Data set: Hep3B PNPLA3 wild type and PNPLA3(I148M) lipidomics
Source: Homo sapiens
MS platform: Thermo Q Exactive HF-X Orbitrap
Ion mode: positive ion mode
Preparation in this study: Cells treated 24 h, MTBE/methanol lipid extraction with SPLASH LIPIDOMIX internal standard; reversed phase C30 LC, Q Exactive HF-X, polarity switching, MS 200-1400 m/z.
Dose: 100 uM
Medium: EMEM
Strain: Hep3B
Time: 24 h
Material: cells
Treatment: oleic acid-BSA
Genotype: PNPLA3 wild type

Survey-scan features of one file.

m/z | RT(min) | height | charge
702.536 | 12.13 | 1.1e6 | -
644.494 | 12.13 | 9.6e5 | -
1548.099 | 12.13 | 7.1e5 | -
1370.095 | 12.13 | 6.9e5 | 1
1124.977 | 12.14 | 2.0e6 | 1
526.431 | 12.14 | 1.8e6 | -
570.457 | 12.14 | 1.8e6 | -
684.203 | 12.14 | 1.4e6 | -
1313.106 | 12.14 | 6.9e5 | -
850.560 | 12.14 | 6.6e5 | 1
695.644 | 12.14 | 6.2e5 | -
583.512 | 12.14 | 6.1e5 | -
1511.085 | 12.14 | 5.8e5 | -
613.519 | 12.15 | 4.0e6 | 1
776.517 | 12.15 | 1.7e6 | 1
1522.078 | 12.15 | 1.3e6 | 1
282.279 | 12.15 | 1.2e6 | -
1306.065 | 12.15 | 1.2e6 | 1
496.420 | 12.15 | 1.1e6 | -
582.509 | 12.15 | 9.8e5 | -
1332.079 | 12.15 | 9.5e5 | 1
246.101 | 12.15 | 7.5e5 | -
639.534 | 12.15 | 7.1e5 | 1
778.898 | 12.15 | 6.6e5 | -
1114.990 | 12.15 | 6.2e5 | -
686.201 | 12.15 | 6.2e5 | -
778.203 | 12.15 | 5.9e5 | -
765.524 | 12.15 | 5.9e5 | -
490.498 | 12.15 | 5.8e5 | -
264.268 | 12.17 | 5.2e6 | 1
502.498 | 12.17 | 5.0e6 | 1
576.475 | 12.17 | 3.3e6 | 1
1076.032 | 12.17 | 2.3e6 | 1
482.405 | 12.17 | 1.2e6 | -
556.442 | 12.17 | 1.2e6 | 1
890.657 | 12.17 | 1.0e6 | 1
1635.525 | 12.17 | 9.5e5 | 1
766.347 | 12.17 | 7.2e5 | -
1292.049 | 12.17 | 7.0e5 | 1
1521.066 | 12.17 | 5.8e5 | -
848.619 | 12.18 | 9.8e5 | -
1344.079 | 12.18 | 7.0e5 | -
1082.040 | 12.18 | 6.8e5 | 1
544.527 | 12.18 | 6.6e5 | -
565.519 | 12.18 | 6.0e5 | -
1509.068 | 12.18 | 5.7e5 | -
582.556 | 12.20 | 3.6e6 | 1
1078.725 | 12.20 | 8.1e5 | -
468.389 | 12.20 | 7.4e5 | -
1528.122 | 12.20 | 6.4e5 | -
658.510 | 12.21 | 1.5e6 | 1
718.646 | 12.21 | 1.1e6 | -
684.611 | 12.21 | 9.7e5 | -
667.613 | 12.23 | 2.1e6 | 1
840.570 | 12.23 | 1.8e6 | 1
864.573 | 12.23 | 9.0e5 | 1
526.519 | 12.23 | 7.4e5 | -
776.544 | 12.24 | 3.8e6 | 1
719.607 | 12.24 | 1.8e6 | 1
641.549 | 12.24 | 1.6e6 | 1
693.687 | 12.24 | 7.9e5 | 1
918.607 | 12.26 | 2.2e6 | 1
658.540 | 12.26 | 1.0e6 | 1
592.538 | 12.26 | 8.2e5 | -
901.578 | 12.26 | 7.4e5 | -
587.464 | 12.27 | 9.8e5 | 1
666.659 | 12.27 | 9.5e5 | -
703.655 | 12.27 | 6.4e5 | -
838.559 | 12.29 | 6.4e6 | 1
833.652 | 12.29 | 9.4e5 | -
686.627 | 12.30 | 4.2e6 | 1
703.625 | 12.30 | 2.1e6 | -
683.608 | 12.30 | 1.8e6 | -
274.274 | 12.30 | 1.6e6 | -
886.631 | 12.30 | 1.4e6 | 1
512.416 | 12.30 | 9.8e5 | 1
784.518 | 12.30 | 8.8e5 | -
617.550 | 12.30 | 6.2e5 | -
852.507 | 12.30 | 5.7e5 | -
730.682 | 12.30 | 5.7e5 | -
681.650 | 12.32 | 5.3e6 | -
729.661 | 12.32 | 1.2e6 | -
227.070 | 12.33 | 1.1e6 | -
657.592 | 12.33 | 1.1e6 | -
561.449 | 12.33 | 7.5e5 | -
854.638 | 12.33 | 6.1e5 | 1
844.584 | 12.34 | 2.1e6 | 1
591.534 | 12.34 | 1.8e6 | -
665.598 | 12.34 | 1.4e6 | 1
742.573 | 12.34 | 1.1e6 | 1
707.605 | 12.34 | 1.0e6 | 1
832.583 | 12.36 | 7.1e6 | -
745.656 | 12.36 | 2.1e6 | -
614.484 | 12.36 | 1.8e6 | 1
723.601 | 12.36 | 1.7e6 | 1
820.579 | 12.36 | 1.6e6 | 1
628.499 | 12.36 | 9.4e5 | -
613.480 | 12.36 | 8.4e5 | -
672.525 | 12.36 | 8.4e5 | 1
608.525 | 12.36 | 7.5e5 | 1
790.576 | 12.36 | 7.5e5 | -
438.379 | 12.36 | 7.0e5 | -
822.539 | 12.36 | 6.8e5 | -
603.438 | 12.36 | 6.5e5 | -
702.622 | 12.38 | 7.4e6 | -
682.653 | 12.38 | 2.5e6 | 1
577.519 | 12.38 | 2.2e6 | 1
665.655 | 12.38 | 2.0e6 | -
600.468 | 12.38 | 1.1e6 | -
540.447 | 12.38 | 1.1e6 | -
699.603 | 12.38 | 1.0e6 | -
688.520 | 12.38 | 8.5e5 | -
313.321 | 12.38 | 8.1e5 | -
784.669 | 12.38 | 6.6e5 | -
740.555 | 12.41 | 7.1e5 | -
858.597 | 12.42 | 3.3e6 | 1
882.598 | 12.42 | 1.8e6 | 1
586.517 | 12.42 | 9.8e5 | 1
804.615 | 12.42 | 7.4e5 | -
856.581 | 12.43 | 3.0e6 | 1
744.589 | 12.43 | 2.4e6 | 1
780.589 | 12.43 | 9.2e5 | -
757.620 | 12.45 | 4.1e6 | 1
564.535 | 12.45 | 3.1e6 | -
772.524 | 12.45 | 2.0e6 | -
725.860 | 12.45 | 1.0e6 | -
1465.168 | 12.47 | 3.2e6 | 1
546.524 | 12.47 | 2.9e6 | 1
1568.160 | 12.47 | 2.3e6 | 1
1544.158 | 12.47 | 2.2e6 | 1
1594.176 | 12.47 | 1.6e6 | 1
932.623 | 12.48 | 4.0e6 | 1
1516.129 | 12.48 | 2.8e6 | -
734.189 | 12.48 | 1.7e6 | -
718.539 | 12.48 | 1.1e6 | 1
728.783 | 12.49 | 4.6e6 | -
740.422 | 12.49 | 4.5e6 | -
1491.186 | 12.49 | 3.4e6 | 1
655.565 | 12.49 | 2.3e6 | -
1502.117 | 12.49 | 2.3e6 | -
734.930 | 12.49 | 2.2e6 | -
734.631 | 12.51 | 8.0e6 | -
734.448 | 12.51 | 1.7e6 | -
795.569 | 12.52 | 5.0e6 | -
760.184 | 12.52 | 4.8e6 | -
906.606 | 12.54 | 3.7e6 | -
629.550 | 12.55 | 4.0e6 | 1
1151.865 | 12.55 | 3.8e6 | -
1521.283 | 12.55 | 2.3e6 | -
1152.366 | 12.55 | 2.0e6 | -
760.201 | 12.57 | 5.3e6 | 2
1900.453 | 12.57 | 2.8e6 | 2
761.196 | 12.57 | 2.4e6 | -
1531.149 | 12.57 | 1.8e6 | 2
1888.449 | 12.57 | 1.6e6 | -
760.986 | 12.58 | 4.4e6 | -
760.218 | 12.58 | 4.2e6 | 2
1543.146 | 12.58 | 2.0e6 | -
755.479 | 12.59 | 6.2e6 | -
760.966 | 12.59 | 5.7e6 | -
1528.131 | 12.59 | 3.1e6 | 1
780.059 | 12.59 | 2.8e6 | -
771.574 | 12.59 | 2.6e6 | 2
1532.657 | 12.59 | 2.2e6 | -
302.791 | 12.59 | 1.9e6 | -
756.473 | 12.59 | 1.5e6 | -
767.771 | 12.61 | 5.7e6 | -
760.758 | 12.62 | 5.8e6 | 1
651.535 | 12.62 | 4.0e6 | -
761.220 | 12.62 | 1.9e6 | -
1578.148 | 12.64 | 6.6e6 | 1
1914.465 | 12.64 | 3.1e6 | -
1164.875 | 12.64 | 1.6e6 | -
760.411 | 12.67 | 3.1e6 | -
761.740 | 12.67 | 2.1e6 | -
1926.972 | 12.67 | 2.0e6 | -
760.951 | 12.68 | 2.3e6 | -
214.377 | 12.71 | 5.4e6 | -
692.523 | 12.71 | 4.5e6 | 1
787.024 | 12.71 | 3.2e6 | -
1571.178 | 12.72 | 3.1e6 | -
788.014 | 12.72 | 2.0e6 | 2
908.623 | 12.74 | 2.5e6 | -
780.191 | 12.75 | 6.1e6 | -
793.088 | 12.75 | 6.0e6 | -
786.466 | 12.75 | 4.3e6 | -
786.199 | 12.75 | 3.8e6 | -
781.181 | 12.75 | 3.2e6 | -
794.104 | 12.75 | 2.9e6 | -
1570.175 | 12.75 | 2.0e6 | 2
840.574 | 12.77 | 5.0e6 | 1
631.566 | 12.77 | 2.5e6 | -
302.794 | 12.77 | 1.5e6 | -
865.579 | 12.78 | 3.8e6 | -
786.440 | 12.78 | 2.5e6 | 3
815.563 | 12.78 | 2.0e6 | -
1652.178 | 12.78 | 1.7e6 | -
786.736 | 12.80 | 3.9e6 | -
740.520 | 12.80 | 3.8e6 | -
824.556 | 12.80 | 1.7e6 | -
